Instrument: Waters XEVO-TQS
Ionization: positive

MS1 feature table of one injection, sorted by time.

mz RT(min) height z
330.982 17.11 7.2e6 -
314.981 17.11 7.1e6 -
330.727 17.11 7.0e6 -
385.771 17.11 6.9e6 -
358.569 17.11 6.9e6 -
810.637 17.11 6.7e6 -
286.755 17.11 6.6e6 -
315.173 17.11 6.5e6 -
264.737 17.11 6.4e6 -
314.853 17.11 6.4e6 -
823.886 17.11 6.3e6 -
402.028 17.11 6.3e6 -
315.109 17.11 6.1e6 -
347.176 17.11 6.1e6 -
375.018 17.11 6.0e6 -
796.684 17.11 5.9e6 -
289.763 17.11 5.8e6 -
260.897 17.11 5.7e6 -
288.867 17.11 5.7e6 -
302.884 17.11 5.7e6 -
302.052 17.11 5.6e6 -
363.561 17.11 5.6e6 -
288.099 17.11 5.5e6 -
264.673 17.11 5.5e6 -
810.829 17.11 5.4e6 -
407.917 17.11 5.4e6 -
231.070 17.11 5.3e6 -
59.153 17.11 5.3e6 -
825.358 17.11 5.2e6 -
301.988 17.11 5.2e6 -
796.748 17.11 5.1e6 -
375.082 17.11 4.9e6 -
281.122 17.11 4.6e6 -
836.367 17.11 4.4e6 -
337.191 17.16 8.6e6 -
386.027 17.16 8.1e6 -
824.014 17.16 7.6e6 -
336.615 17.16 7.5e6 -
330.919 17.16 7.4e6 -
346.920 17.16 7.1e6 -
